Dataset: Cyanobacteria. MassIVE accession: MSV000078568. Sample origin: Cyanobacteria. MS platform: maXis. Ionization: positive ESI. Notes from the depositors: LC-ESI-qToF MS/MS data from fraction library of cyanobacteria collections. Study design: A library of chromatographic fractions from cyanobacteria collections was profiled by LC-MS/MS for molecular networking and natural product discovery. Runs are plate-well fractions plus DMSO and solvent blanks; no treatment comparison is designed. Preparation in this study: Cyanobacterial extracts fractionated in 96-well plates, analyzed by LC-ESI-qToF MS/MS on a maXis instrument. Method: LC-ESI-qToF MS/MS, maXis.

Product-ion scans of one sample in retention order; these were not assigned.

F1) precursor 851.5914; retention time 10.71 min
(259.145 168)
(277.249 168)
(349.287 327)
(350.293 153)
(363.278 209)
(375.345 148)
(419.421 305)
(433.484 177)
(441.401 201)
(477.300 181)
(525.474 718)
(537.432 305)
(567.415 999)
(568.419 244)
(569.430 153)
(577.445 578)
(599.420 175)
(641.668 148)
(650.664 166)
(694.767 144)
(722.564 148)
(849.715 262)

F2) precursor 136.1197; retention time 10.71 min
(52.906 101)
(105.979 97)
(106.092 179)
(107.100 90)
(120.112 200)
(121.119 999)
(122.124 200)
(134.136 138)

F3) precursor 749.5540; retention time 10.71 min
(179.188 52)
(193.247 54)
(217.162 55)
(234.217 53)
(266.048 73)
(279.256 59)
(421.456 59)
(590.659 62)
(612.062 68)
(693.522 103)
(694.527 54)
(695.524 60)
(709.553 999)
(709.725 74)
(710.008 55)
(710.556 592)
(711.554 668)
(712.553 266)
(713.577 58)
(732.798 55)
(746.740 94)
(747.037 60)

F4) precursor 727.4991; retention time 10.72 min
(115.993 180)
(173.118 172)
(307.228 168)
(308.227 172)
(310.313 176)
(311.300 168)
(335.270 214)
(349.288 348)
(351.271 230)
(357.298 325)
(365.392 168)
(370.300 165)
(403.477 165)
(415.367 172)
(566.621 176)
(596.997 168)
(615.720 218)
(657.514 314)
(658.627 180)
(685.607 999)
(723.637 172)
(725.578 413)

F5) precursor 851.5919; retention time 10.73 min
(134.152 170)
(137.100 188)
(227.007 194)
(259.142 409)
(277.250 280)
(281.126 240)
(341.394 170)
(349.284 328)
(434.393 175)
(441.402 372)
(525.468 695)
(526.470 188)
(527.472 223)
(537.438 199)
(567.416 999)
(568.417 536)
(569.425 172)
(577.435 288)
(619.627 175)
(689.654 258)
(848.740 170)
(849.714 180)

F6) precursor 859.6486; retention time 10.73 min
(315.182 21)
(315.230 39)
(441.407 999)
(442.410 288)
(443.410 74)
(497.424 25)
(856.904 22)

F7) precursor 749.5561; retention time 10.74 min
(252.176 58)
(305.282 70)
(331.307 93)
(379.426 58)
(397.289 60)
(461.408 72)
(569.386 65)
(589.639 72)
(617.658 62)
(618.663 113)
(693.530 87)
(694.525 62)
(709.554 999)
(710.558 637)
(711.556 629)
(712.557 296)
(738.422 77)
(746.093 56)
(746.632 87)
(746.697 66)
(747.624 110)
(748.034 158)

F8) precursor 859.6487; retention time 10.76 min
(299.078 26)
(441.299 999)
(442.031 22)
(442.300 262)
(443.304 46)
(444.311 21)
(497.308 30)
(522.593 20)

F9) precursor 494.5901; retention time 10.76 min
(119.084 605)
(123.046 757)
(156.075 605)
(158.968 711)
(226.953 848)
(256.863 863)
(258.137 590)
(268.090 575)
(285.127 908)
(323.139 605)
(323.823 575)
(379.889 590)
(427.153 696)
(441.291 772)
(451.311 651)
(454.326 757)
(455.311 999)
(460.304 575)
(487.539 651)
(491.247 636)
(492.207 605)
(492.301 741)

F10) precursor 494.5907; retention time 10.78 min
(149.024 938)
(158.970 592)
(226.954 863)
(236.167 580)
(242.287 962)
(243.178 567)
(243.280 469)
(279.909 469)
(320.860 531)
(330.136 691)
(357.187 493)
(362.931 999)
(409.161 518)
(455.395 531)
(463.275 851)
(476.342 543)
(491.276 543)
(491.341 518)
(491.525 580)
(492.260 506)
(492.548 493)
(492.802 506)

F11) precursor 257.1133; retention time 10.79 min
(184.089 749)
(207.169 728)
(214.140 728)
(255.098 999)
(255.165 811)
(255.188 791)

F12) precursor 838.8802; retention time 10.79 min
(129.990 112)
(223.214 133)
(226.953 249)
(272.249 117)
(313.270 142)
(410.153 219)
(441.298 153)
(464.333 151)
(498.308 491)
(499.311 180)
(566.888 206)
(626.392 117)
(665.384 505)
(666.389 999)
(667.391 811)
(668.404 224)
(702.869 220)
(771.481 185)
(817.525 156)
(834.537 702)
(835.541 791)
(836.543 363)

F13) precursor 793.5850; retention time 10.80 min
(161.096 138)
(200.124 125)
(253.154 146)
(313.275 999)
(314.270 154)
(320.869 130)
(367.202 160)
(375.249 164)
(376.249 123)
(441.296 160)
(451.338 327)
(613.479 280)
(614.481 136)
(615.483 123)
(631.498 382)
(632.513 175)
(727.459 173)
(738.435 119)
(757.522 119)
(775.524 185)
(791.435 158)
(791.533 300)

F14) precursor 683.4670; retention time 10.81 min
(183.067 687)
(199.093 649)
(230.115 636)
(255.226 623)
(257.095 675)
(267.119 623)
(269.215 636)
(272.121 713)
(277.196 623)
(420.295 636)
(442.301 713)
(470.450 727)
(483.246 597)
(499.499 623)
(551.349 571)
(575.348 610)
(617.511 843)
(680.546 636)
(681.390 584)
(681.416 999)
(681.591 610)
(681.870 597)

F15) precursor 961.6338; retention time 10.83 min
(152.071 276)
(277.147 333)
(297.169 276)
(375.219 282)
(441.303 412)
(443.245 316)
(465.257 288)
(522.594 310)
(530.183 271)
(589.336 271)
(617.531 288)
(654.317 282)
(659.358 999)
(660.362 451)
(705.346 316)
(758.046 282)
(779.517 305)
(799.531 575)
(819.537 547)
(958.698 525)
(959.712 288)
(959.736 536)

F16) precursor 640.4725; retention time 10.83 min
(135.080 383)
(186.081 400)
(228.026 366)
(231.207 383)
(253.098 366)
(283.264 808)
(290.179 391)
(311.296 366)
(370.865 366)
(418.227 417)
(441.299 483)
(469.201 400)
(545.024 417)
(569.318 500)
(573.504 366)
(625.463 375)
(626.507 383)
(636.704 366)
(637.850 375)
(637.977 383)
(638.455 999)
(638.607 424)

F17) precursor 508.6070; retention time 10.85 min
(172.115 333)
(200.133 387)
(211.091 349)
(228.026 333)
(241.045 356)
(254.293 441)
(284.338 356)
(301.126 410)
(307.164 418)
(374.233 380)
(389.163 325)
(423.128 395)
(425.173 511)
(441.293 999)
(442.309 542)
(462.292 333)
(465.772 387)
(466.495 341)
(471.105 325)
(504.367 341)
(506.265 372)
(506.568 496)

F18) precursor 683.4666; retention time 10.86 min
(172.123 367)
(196.075 435)
(207.141 435)
(267.204 401)
(310.111 359)
(328.923 359)
(358.170 367)
(369.237 367)
(424.308 410)
(442.215 435)
(447.393 418)
(473.200 401)
(492.136 350)
(613.331 359)
(617.512 547)
(618.513 598)
(650.475 384)
(668.872 401)
(680.492 435)
(681.375 999)
(681.467 640)
(681.523 461)

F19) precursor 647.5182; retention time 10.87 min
(105.070 338)
(171.137 346)
(193.161 362)
(199.088 386)
(211.010 315)
(231.089 378)
(245.100 330)
(247.135 527)
(299.196 323)
(335.083 323)
(415.249 346)
(417.243 417)
(432.749 393)
(440.961 323)
(447.229 330)
(460.279 323)
(517.342 433)
(541.420 378)
(604.478 323)
(644.450 323)
(645.394 999)
(645.622 346)

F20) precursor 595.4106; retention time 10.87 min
(100.087 436)
(177.110 357)
(215.108 349)
(216.093 317)
(226.951 373)
(253.272 317)
(262.135 333)
(294.938 349)
(336.173 380)
(365.227 357)
(391.306 412)
(458.956 349)
(469.235 349)
(522.614 341)
(525.295 999)
(526.299 856)
(552.313 460)
(552.383 468)
(562.875 333)
(574.190 396)
(575.497 357)
(592.392 325)

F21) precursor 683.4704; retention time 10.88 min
(159.007 785)
(199.141 657)
(216.970 628)
(227.016 842)
(230.180 614)
(259.191 699)
(282.349 756)
(284.356 657)
(311.371 999)
(337.393 642)
(350.322 657)
(426.860 585)
(471.449 600)
(613.488 728)
(614.493 671)
(617.653 770)
(618.619 628)
(640.624 585)
(680.616 685)
(681.395 600)
(681.532 871)
(681.670 713)

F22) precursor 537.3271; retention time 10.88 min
(122.124 96)
(130.015 104)
(164.157 98)
(168.218 114)
(236.292 157)
(249.244 94)
(264.331 964)
(266.028 110)
(338.022 106)
(358.692 112)
(449.317 96)
(475.420 104)
(477.084 102)
(492.664 135)
(502.610 229)
(507.999 120)
(520.633 999)
(521.641 433)
(522.647 155)
(534.478 112)
(535.412 102)
(535.457 180)

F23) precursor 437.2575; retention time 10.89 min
(167.071 546)
(199.144 578)
(213.124 593)
(215.165 749)
(266.277 640)
(271.226 718)
(322.144 624)
(352.359 578)
(369.078 655)
(381.460 655)
(389.968 640)
(418.502 780)
(434.397 843)
(434.873 671)
(435.392 999)
(435.451 453)
(435.496 578)

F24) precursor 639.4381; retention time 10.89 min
(189.138 670)
(221.185 695)
(283.333 999)
(289.306 581)
(295.298 619)
(301.292 619)
(337.009 569)
(339.372 658)
(340.386 721)
(393.130 569)
(396.915 594)
(420.258 695)
(425.496 569)
(430.350 607)
(441.403 658)
(442.417 708)
(461.017 607)
(472.448 581)
(569.458 746)
(578.407 619)
(621.558 581)
(637.570 986)

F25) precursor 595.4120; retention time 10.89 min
(166.129 333)
(175.127 333)
(177.150 420)
(179.126 412)
(218.168 326)
(227.000 601)
(228.017 362)
(252.943 362)
(256.188 326)
(295.007 659)
(326.099 333)
(363.032 362)
(441.447 340)
(461.137 347)
(483.337 319)
(509.385 340)
(525.409 999)
(526.418 745)
(592.353 333)
(593.460 492)
(593.507 434)
(593.544 608)

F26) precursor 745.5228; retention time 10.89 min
(135.031 104)
(172.109 102)
(201.006 118)
(311.926 99)
(314.232 97)
(329.165 120)
(343.314 104)
(371.260 99)
(373.284 129)
(375.355 99)
(441.413 102)
(468.499 102)
(471.242 99)
(475.056 118)
(587.681 108)
(618.530 99)
(653.469 142)
(693.532 158)
(709.549 999)
(710.552 188)
(741.650 167)
(743.650 212)

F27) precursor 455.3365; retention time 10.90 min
(116.110 534)
(159.037 520)
(171.084 657)
(173.199 493)
(175.100 999)
(232.235 698)
(239.260 507)
(280.303 520)
(316.944 520)
(321.021 507)
(371.364 520)
(399.372 507)
(412.500 602)
(416.373 520)
(435.425 629)
(451.087 548)
(453.055 602)
(453.428 712)
(453.542 575)

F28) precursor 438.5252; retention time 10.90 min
(145.158 783)
(148.183 803)
(228.104 744)
(315.314 999)
(329.235 725)
(359.373 921)
(371.341 764)
(372.342 744)

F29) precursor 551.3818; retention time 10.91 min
(49.907 447)
(105.120 319)
(109.118 354)
(122.157 362)
(134.169 418)
(204.219 347)
(217.206 362)
(317.306 347)
(339.879 340)
(380.098 319)
(473.694 425)
(481.493 560)
(482.491 326)
(508.522 319)
(508.780 454)
(513.611 326)
(513.759 312)
(531.780 999)
(532.777 716)
(549.602 312)
(549.683 376)
(549.788 404)

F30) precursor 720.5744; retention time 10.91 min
(159.039 999)
(219.203 553)
(233.276 646)
(247.215 494)
(278.314 600)
(295.084 494)
(305.310 576)
(321.035 741)
(321.235 741)
(351.240 658)
(353.078 494)
(353.381 646)
(439.726 800)
(441.509 882)
(448.114 576)
(519.174 506)
(567.212 517)
(629.246 658)
(688.297 658)
(716.917 859)
(718.813 859)
(718.875 600)

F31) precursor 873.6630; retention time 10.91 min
(135.070 81)
(159.047 89)
(227.062 81)
(266.096 76)
(315.314 202)
(329.340 90)
(379.326 79)
(431.116 109)
(438.711 193)
(441.506 553)
(442.508 155)
(443.522 103)
(455.530 999)
(456.533 283)
(457.458 82)
(470.145 81)
(537.573 81)
(607.555 81)
(741.913 84)
(808.992 84)
(830.741 77)
(870.984 98)

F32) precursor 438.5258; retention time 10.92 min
(116.107 425)
(129.154 467)
(171.085 553)
(173.224 436)
(179.192 436)
(181.211 691)
(193.130 584)
(215.204 436)
(224.025 446)
(227.058 510)
(251.169 478)
(301.140 489)
(315.307 520)
(335.091 500)
(352.665 500)
(369.370 584)
(371.335 892)
(422.910 436)
(430.474 616)
(435.527 605)
(436.441 999)
(436.510 584)

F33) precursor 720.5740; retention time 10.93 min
(91.097 632)
(105.116 646)
(159.037 720)
(202.175 690)
(269.074 823)
(295.366 602)
(317.354 735)
(335.340 999)
(353.080 617)
(431.123 632)
(439.490 646)
(441.515 720)
(455.542 617)
(480.752 617)
(503.488 617)
(615.919 661)
(689.746 897)
(703.682 661)
(703.819 690)
(717.884 808)
(717.934 690)
(718.895 764)

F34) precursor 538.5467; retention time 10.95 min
(97.126 72)
(108.109 64)
(122.133 60)
(123.128 60)
(159.004 68)
(228.151 60)
(244.235 103)
(264.330 954)
(265.334 323)
(266.023 138)
(282.346 241)
(283.350 113)
(298.344 99)
(393.299 62)
(413.123 60)
(508.417 64)
(520.629 999)
(521.635 583)
(522.644 79)
(535.400 94)
(535.440 149)
(536.735 447)

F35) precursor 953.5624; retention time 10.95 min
(147.153 71)
(312.012 65)
(314.357 64)
(441.402 75)
(497.426 162)
(499.038 68)
(522.720 360)
(523.722 71)
(542.116 67)
(543.362 71)
(561.567 63)
(593.374 72)
(605.419 84)
(621.569 73)
(817.736 999)
(818.739 561)
(819.738 127)
(856.820 89)
(924.735 65)
(949.899 76)
(951.784 97)
(951.884 76)

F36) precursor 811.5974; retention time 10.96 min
(185.183 107)
(197.177 109)
(227.003 95)
(243.146 98)
(243.267 98)
(313.347 510)
(314.355 350)
(347.306 95)
(359.342 169)
(360.344 115)
(497.425 999)
(498.420 133)
(559.409 117)
(561.438 255)
(615.651 179)
(617.643 114)
(669.568 107)
(709.621 143)
(807.732 148)
(808.770 96)
(809.732 202)
(809.776 217)

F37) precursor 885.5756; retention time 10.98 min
(107.049 59)
(170.033 46)
(177.097 51)
(197.972 44)
(315.168 46)
(323.160 46)
(455.273 46)
(455.313 242)
(456.312 119)
(497.311 112)
(498.309 96)
(537.301 56)
(561.302 58)
(645.512 47)
(793.551 48)
(815.520 81)
(816.541 46)
(817.543 999)
(818.549 502)
(819.538 200)
(820.532 83)
(883.789 45)

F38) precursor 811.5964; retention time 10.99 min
(171.127 127)
(223.134 140)
(240.242 130)
(255.156 127)
(283.268 130)
(291.230 135)
(301.089 208)
(308.200 152)
(313.274 198)
(341.215 147)
(343.221 186)
(345.144 135)
(373.110 152)
(420.349 132)
(497.307 999)
(561.305 282)
(597.479 201)
(616.502 166)
(807.551 159)
(809.464 142)
(809.536 137)
(809.552 191)

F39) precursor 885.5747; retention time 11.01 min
(219.139 71)
(226.952 130)
(455.269 73)
(455.313 999)
(456.314 144)
(457.324 77)
(469.299 108)
(469.329 73)
(497.310 113)
(610.299 71)
(611.302 78)
(789.392 71)
(815.520 170)
(817.542 963)
(818.547 474)
(819.548 207)
(820.541 71)
(839.502 105)
(850.487 72)
(881.584 80)
(881.624 77)
(882.646 84)

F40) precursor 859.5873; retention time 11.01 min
(180.147 99)
(226.951 194)
(227.972 104)
(315.099 99)
(364.273 95)
(369.150 97)
(395.200 100)
(417.194 97)
(438.506 229)
(439.505 132)
(441.299 999)
(442.302 312)
(443.296 113)
(443.353 115)
(482.332 97)
(588.104 97)
(639.574 99)
(796.599 115)
(822.537 110)
(856.678 112)
(857.636 108)
(857.718 119)

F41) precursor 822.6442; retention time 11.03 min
(177.174 145)
(184.120 139)
(197.149 136)
(227.005 151)
(263.269 139)
(343.307 154)
(347.408 145)
(392.416 142)
(446.003 157)
(497.422 181)
(498.435 184)
(522.716 208)
(547.466 136)
(561.495 136)
(565.468 160)
(623.621 172)
(685.651 148)
(703.672 178)
(792.795 163)
(818.746 999)
(819.747 715)
(820.757 643)

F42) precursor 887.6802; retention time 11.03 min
(184.130 82)
(227.006 94)
(329.255 88)
(372.946 74)
(381.009 66)
(441.405 83)
(455.334 66)
(455.424 999)
(456.425 253)
(473.301 67)
(503.363 73)
(561.429 62)
(817.740 416)
(818.749 151)
(819.745 92)
(822.805 146)
(823.811 121)
(840.730 64)
(844.782 64)
(885.547 84)
(885.757 71)
(885.800 68)

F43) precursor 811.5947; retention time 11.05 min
(184.080 173)
(185.088 308)
(199.105 160)
(201.086 162)
(301.162 550)
(315.183 273)
(373.200 457)
(374.201 192)
(377.357 180)
(385.276 505)
(386.279 217)
(457.309 242)
(461.471 166)
(497.427 999)
(498.432 337)
(499.368 184)
(514.396 168)
(569.463 848)
(583.482 307)
(597.504 152)
(639.560 180)
(793.739 244)

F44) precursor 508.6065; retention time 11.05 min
(133.118 716)
(134.018 716)
(142.976 865)
(156.119 701)
(172.154 731)
(189.135 850)
(190.105 731)
(196.786 775)
(214.264 671)
(287.211 686)
(336.351 791)
(337.143 805)
(404.402 671)
(438.340 999)
(439.245 746)
(441.401 805)
(442.400 731)
(471.206 924)
(475.406 760)
(475.935 746)
(506.419 775)
(506.465 805)

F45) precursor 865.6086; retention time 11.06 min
(110.142 290)
(151.186 296)
(227.007 284)
(256.974 296)
(277.244 313)
(299.273 319)
(308.238 307)
(346.340 296)
(363.294 603)
(363.323 367)
(442.416 278)
(525.463 390)
(567.574 296)
(581.425 834)
(582.439 378)
(635.475 302)
(730.204 290)
(796.751 355)
(861.774 532)
(862.767 473)
(863.707 296)
(863.780 999)

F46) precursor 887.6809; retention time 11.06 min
(159.004 86)
(227.006 72)
(229.015 72)
(305.224 75)
(455.422 999)
(456.426 372)
(457.424 154)
(471.407 126)
(497.427 98)
(607.430 99)
(611.401 70)
(683.618 87)
(752.719 75)
(815.695 78)
(817.740 173)
(818.750 200)
(819.750 83)
(822.807 111)
(824.797 87)
(884.865 75)
(885.805 210)
(885.957 78)

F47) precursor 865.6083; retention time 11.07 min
(128.066 402)
(243.081 364)
(311.305 364)
(347.253 333)
(362.930 352)
(379.922 415)
(438.505 999)
(439.504 465)
(441.291 383)
(442.301 434)
(449.342 465)
(511.270 402)
(523.239 333)
(525.333 603)
(581.297 792)
(588.526 346)
(795.552 333)
(796.554 389)
(797.532 358)
(861.574 415)
(862.560 917)
(863.583 383)

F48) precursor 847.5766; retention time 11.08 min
(129.050 152)
(163.117 152)
(303.193 174)
(341.304 171)
(363.277 168)
(413.260 164)
(444.231 186)
(455.318 180)
(523.331 152)
(543.290 999)
(545.309 524)
(546.314 316)
(719.415 242)
(814.455 180)
(814.574 161)
(817.528 248)
(843.466 161)
(843.573 282)
(844.551 375)
(845.378 186)
(845.471 168)
(845.566 506)

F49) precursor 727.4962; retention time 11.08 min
(177.091 439)
(226.961 347)
(230.145 361)
(262.257 340)
(278.293 347)
(307.190 531)
(335.172 347)
(349.200 999)
(354.307 361)
(360.245 389)
(383.237 361)
(433.163 382)
(455.303 425)
(588.525 382)
(678.492 517)
(679.498 510)
(685.429 666)
(724.558 404)
(725.409 375)
(725.472 347)
(725.546 404)
(725.925 715)

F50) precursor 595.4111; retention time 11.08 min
(142.935 696)
(184.885 335)
(217.124 387)
(241.099 329)
(245.111 342)
(246.218 354)
(259.137 361)
(296.331 296)
(313.279 470)
(337.163 502)
(369.232 316)
(477.328 284)
(525.287 999)
(526.297 412)
(551.819 303)
(584.935 374)
(592.411 425)
(592.494 361)
(593.393 374)
(593.434 502)
(593.496 483)
(593.877 412)

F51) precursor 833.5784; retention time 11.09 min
(279.233 275)
(286.242 275)
(301.085 266)
(339.293 387)
(373.109 565)
(429.166 378)
(456.196 345)
(457.210 331)
(523.318 836)
(537.300 341)
(539.274 322)
(595.344 999)
(596.311 275)
(625.361 630)
(626.363 331)
(668.431 355)
(721.449 383)
(762.555 275)
(819.559 565)
(830.566 280)
(831.509 467)
(831.549 303)

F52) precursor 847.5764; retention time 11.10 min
(147.121 155)
(161.098 176)
(165.100 161)
(189.125 176)
(360.257 149)
(362.273 263)
(413.270 227)
(438.500 272)
(488.266 176)
(503.245 209)
(511.317 152)
(523.337 161)
(543.287 999)
(545.308 458)
(546.303 263)
(566.386 155)
(843.780 155)
(844.541 239)
(844.589 248)
(845.386 215)
(845.568 658)
(845.661 203)

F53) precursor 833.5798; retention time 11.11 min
(158.970 211)
(201.033 225)
(226.954 406)
(301.090 453)
(339.289 225)
(357.150 209)
(373.106 629)
(385.183 283)
(429.173 303)
(484.224 265)
(523.327 377)
(595.342 999)
(596.338 225)
(609.355 350)
(614.335 285)
(623.370 303)
(625.349 517)
(665.425 337)
(695.436 285)
(702.861 312)
(820.563 242)
(831.552 231)

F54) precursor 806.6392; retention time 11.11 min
(199.059 486)
(226.951 779)
(301.090 972)
(313.269 641)
(315.104 628)
(337.270 719)
(373.111 825)
(385.182 999)
(401.145 403)
(415.158 426)
(458.209 348)
(461.359 783)
(467.362 458)
(497.310 811)
(507.361 367)
(569.327 798)
(575.511 358)
(583.368 394)
(597.359 417)
(669.420 445)
(793.542 394)
(803.470 467)

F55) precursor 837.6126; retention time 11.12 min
(185.044 338)
(201.037 431)
(226.954 495)
(301.089 719)
(373.108 836)
(385.182 707)
(401.141 361)
(429.169 871)
(483.215 384)
(497.234 399)
(513.267 376)
(523.328 900)
(566.886 562)
(595.344 999)
(596.347 472)
(651.403 338)
(665.421 612)
(666.428 367)
(819.555 489)
(820.561 370)
(834.546 338)
(835.545 344)

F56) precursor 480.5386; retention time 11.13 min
(141.161 216)
(149.000 197)
(179.141 207)
(188.106 216)
(216.174 211)
(228.237 319)
(243.292 235)
(256.266 530)
(257.269 394)
(269.178 230)
(280.092 192)
(289.175 249)
(293.180 235)
(311.225 239)
(312.086 319)
(315.169 216)
(339.705 239)
(420.369 230)
(441.296 999)
(477.324 267)
(478.236 258)
(478.516 244)

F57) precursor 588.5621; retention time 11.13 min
(149.100 671)
(150.127 746)
(173.073 671)
(200.956 686)
(252.876 641)
(277.070 626)
(288.225 776)
(320.874 567)
(322.291 611)
(333.118 626)
(342.248 626)
(372.172 567)
(419.154 582)
(491.177 716)
(509.240 790)
(521.894 596)
(529.444 656)
(530.232 776)
(554.638 582)
(554.880 626)
(574.565 760)
(586.500 999)

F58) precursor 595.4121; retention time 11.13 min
(122.097 333)
(136.113 378)
(173.088 355)
(226.961 429)
(229.144 429)
(297.154 326)
(317.076 370)
(324.373 422)
(331.178 340)
(339.192 355)
(348.166 363)
(355.159 348)
(369.226 378)
(409.257 392)
(456.316 504)
(509.262 326)
(525.288 999)
(534.593 326)
(538.587 459)
(543.825 474)
(580.442 414)
(592.507 333)

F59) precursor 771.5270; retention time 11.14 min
(192.111 295)
(213.197 343)
(216.921 307)
(226.952 999)
(259.086 289)
(337.139 542)
(341.196 319)
(362.927 614)
(367.328 295)
(393.236 289)
(430.917 668)
(434.283 295)
(523.604 385)
(572.545 349)
(634.857 343)
(767.457 343)
(769.420 373)
(769.468 626)
(769.522 313)
(769.617 668)
(769.657 295)
(769.907 313)

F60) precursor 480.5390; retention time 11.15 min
(159.009 240)
(175.055 234)
(207.169 223)
(228.291 229)
(239.180 207)
(256.323 480)
(275.261 251)
(278.167 218)
(309.287 223)
(312.163 212)
(312.258 329)
(324.404 218)
(326.403 207)
(330.819 313)
(333.793 301)
(410.361 273)
(441.404 999)
(442.406 363)
(461.399 262)
(475.322 212)
(478.207 301)
(478.423 279)

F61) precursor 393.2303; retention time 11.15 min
(159.009 533)
(172.155 422)
(227.006 999)
(257.054 389)
(257.140 455)
(266.035 422)
(268.195 455)
(289.258 677)
(324.228 610)
(344.342 422)
(345.296 411)
(390.437 422)
(391.290 566)
(391.415 511)
(391.480 433)

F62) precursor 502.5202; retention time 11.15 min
(91.869 316)
(130.025 331)
(160.012 323)
(249.771 338)
(297.163 323)
(322.943 323)
(335.231 395)
(353.340 417)
(355.205 331)
(429.328 295)
(433.354 352)
(435.058 309)
(437.345 999)
(437.406 431)
(438.352 323)
(457.399 316)
(468.402 381)
(468.901 467)
(498.928 331)
(499.466 302)
(500.441 338)
(500.563 302)

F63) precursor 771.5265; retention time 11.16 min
(161.149 320)
(227.004 743)
(229.199 581)
(241.151 325)
(244.226 343)
(305.088 291)
(313.357 685)
(337.205 291)
(343.327 302)
(363.009 575)
(363.299 296)
(408.453 383)
(431.007 999)
(467.488 366)
(567.026 465)
(626.660 291)
(699.699 296)
(703.136 302)
(723.764 349)
(767.717 378)
(769.712 366)
(769.788 354)
